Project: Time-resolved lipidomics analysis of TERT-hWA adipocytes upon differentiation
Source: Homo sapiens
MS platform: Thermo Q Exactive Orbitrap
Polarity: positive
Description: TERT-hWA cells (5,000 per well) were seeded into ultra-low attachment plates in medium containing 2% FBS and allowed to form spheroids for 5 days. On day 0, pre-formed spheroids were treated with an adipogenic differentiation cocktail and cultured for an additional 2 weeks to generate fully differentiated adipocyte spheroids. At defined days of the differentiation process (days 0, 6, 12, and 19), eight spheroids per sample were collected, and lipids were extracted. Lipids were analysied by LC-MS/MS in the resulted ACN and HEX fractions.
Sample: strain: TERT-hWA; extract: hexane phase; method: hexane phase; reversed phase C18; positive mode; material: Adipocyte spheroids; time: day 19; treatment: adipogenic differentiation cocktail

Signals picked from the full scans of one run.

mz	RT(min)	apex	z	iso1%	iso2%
268.1919	33.62	8.5e3	-	-	-
439.8299	33.67	1.2e4	-	-	-
463.8906	33.67	1.1e4	-	-	-
328.2132	33.67	9.6e3	-	-	-
616.8270	33.67	9.1e3	-	-	-
520.3333	33.67	6.9e3	-	-	-
305.9938	33.71	1.1e4	-	-	-
254.1759	33.71	8.2e3	-	-	-
280.1913	33.71	8.0e3	-	-	-
380.2652	33.71	7.3e3	-	-	-
480.8519	33.76	1.3e4	-	-	-
376.8211	33.76	1.1e4	-	-	-
391.9202	33.76	8.9e3	-	-	-
491.8122	33.80	1.1e4	-	-	-
433.8209	33.80	9.3e3	-	-	-
294.2071	33.80	8.4e3	-	-	-
370.9158	33.85	1.1e4	-	-	-
610.1857	33.85	9.8e3	-	-	-
384.9166	33.85	9.5e3	-	-	-
311.9737	33.85	9.2e3	-	-	-
344.1459	33.85	8.5e3	-	-	-
370.8189	33.85	7.9e3	-	-	-
394.8314	33.89	8.4e3	-	-	-
353.0000	33.89	8.0e3	-	-	-
266.2332	33.89	7.3e3	-	-	-
298.0640	33.94	9.1e3	-	-	-
257.9332	33.94	8.8e3	-	-	-
371.8658	33.94	8.6e3	-	-	-
296.1864	33.94	7.7e3	-	-	-
565.3548	33.98	1.1e4	-	-	-
316.1758	33.98	9.5e3	-	-	-
406.2454	33.98	8.2e3	-	-	-
384.2967	33.98	7.8e3	-	-	-
525.8648	34.03	9.5e3	-	-	-
396.8695	34.03	8.1e3	-	-	-
543.8437	34.07	9.2e3	-	-	-
436.9297	34.07	7.4e3	-	-	-
453.8011	34.07	7.0e3	-	-	-
290.1603	34.12	7.3e3	-	-	-
365.8856	34.12	7.3e3	-	-	-
